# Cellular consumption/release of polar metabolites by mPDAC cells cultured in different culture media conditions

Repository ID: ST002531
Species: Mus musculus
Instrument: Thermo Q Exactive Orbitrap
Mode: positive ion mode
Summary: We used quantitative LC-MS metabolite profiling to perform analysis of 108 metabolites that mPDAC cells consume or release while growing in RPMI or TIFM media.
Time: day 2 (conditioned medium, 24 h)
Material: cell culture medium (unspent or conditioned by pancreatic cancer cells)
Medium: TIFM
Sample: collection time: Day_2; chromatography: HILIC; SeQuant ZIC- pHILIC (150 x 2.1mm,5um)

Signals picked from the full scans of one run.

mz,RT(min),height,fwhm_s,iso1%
188.071,6.97,1.8e7,19,13
104.071,7.09,1.1e7,40,-
112.051,7.13,3.1e6,6,-
130.050,7.19,6.0e6,20,5
135.067,7.19,2.5e6,19,-
244.094,7.21,3.8e7,14,9
112.051,7.21,4.3e6,11,4
487.180,7.23,1.8e6,12,21
104.071,7.27,1.1e7,7,-
165.097,7.33,1.0e7,14,-
147.086,7.35,3.9e6,13,-
189.088,7.37,6.7e6,10,7
211.070,7.37,3.2e6,10,7
139.051,7.43,6.0e6,10,6
190.108,7.45,5.3e6,91,-
152.057,7.45,2.0e6,11,5
157.074,7.47,9.3e5,14,-
104.071,7.49,1.4e7,25,-
163.081,7.53,2.2e6,11,-
261.091,7.57,9.3e5,12,11
265.159,7.59,5.4e6,12,-
263.153,7.59,1.1e6,12,-
72.081,7.61,6.6e6,8,-
130.087,7.63,4.5e7,8,6
136.107,7.63,1.4e6,13,-
171.113,7.67,7.9e6,159,-
118.087,7.69,1.4e8,13,0
119.090,7.69,8.0e6,12,2
123.103,7.69,4.5e6,12,-
159.113,7.69,2.6e6,13,8
72.081,7.71,7.0e6,6,3
251.119,7.73,4.2e6,12,-
246.109,7.85,7.3e6,14,9
132.102,7.95,2.5e6,5,-
194.118,7.95,1.4e6,163,-
276.197,7.95,1.3e6,140,-
183.116,7.96,8.7e6,13,-
74.079,7.96,3.7e6,5,-
116.065,7.96,1.4e6,8,-
116.071,8.00,6.0e8,14,0
117.074,8.00,3.5e7,14,2
120.084,8.00,8.5e6,13,-
121.088,8.02,2.7e8,12,0
70.065,8.02,1.3e7,12,4
231.135,8.02,4.4e6,9,13
74.079,8.02,4.3e6,12,-
157.098,8.02,4.2e6,17,-
236.151,8.02,3.7e6,9,5
162.114,8.02,1.9e6,14,-
198.089,8.04,1.3e6,11,-
116.082,8.06,1.6e6,8,-
327.159,8.06,1.4e6,14,11
121.084,8.08,1.5e6,8,-
189.124,8.10,5.2e6,13,9
197.151,8.10,1.4e6,12,-
438.228,8.10,1.2e6,9,-
158.093,8.14,1.6e6,14,-
361.120,8.14,9.4e5,11,-
345.146,8.16,2.0e7,12,-
340.191,8.16,7.1e6,12,-
344.151,8.16,4.6e6,12,-
323.164,8.16,2.2e6,13,-
510.218,8.16,1.9e6,11,-
339.195,8.16,1.7e6,12,-
449.120,8.16,9.4e5,13,-
105.043,8.18,2.9e6,15,-
279.094,8.18,1.9e6,19,-
221.102,8.20,2.0e6,13,-
155.093,8.20,1.2e6,22,-
182.082,8.22,3.8e7,15,9
180.075,8.22,3.7e7,14,-
212.096,8.22,3.3e7,52,7
136.076,8.22,4.2e6,13,8
234.078,8.22,3.9e6,18,8
165.055,8.22,3.8e6,14,9
284.049,8.22,2.0e6,20,-
194.085,8.22,1.5e6,28,-
175.120,8.22,1.1e6,13,-
179.072,8.22,1.0e6,14,-
104.071,8.42,1.7e7,24,-
162.119,8.44,6.9e6,10,-
162.128,8.44,1.5e6,6,-
162.100,8.44,1.0e6,14,-
162.113,8.48,1.1e9,12,8
163.110,8.48,3.3e6,13,-
162.120,8.52,9.0e6,13,-
162.107,8.52,6.2e6,12,-
162.091,8.52,2.7e6,10,-
162.087,8.52,1.2e6,14,-
162.132,8.54,1.8e6,11,-
162.098,8.56,9.9e5,14,-
144.102,8.58,7.5e6,12,7
162.135,8.58,1.8e6,12,-
399.177,8.60,9.2e5,15,-
385.130,8.62,1.2e6,13,22
108.084,8.64,1.1e6,6,-
104.071,8.68,2.1e7,15,-
171.071,8.70,1.8e7,12,-
166.054,8.70,9.4e6,13,5
108.084,8.72,1.4e6,8,-
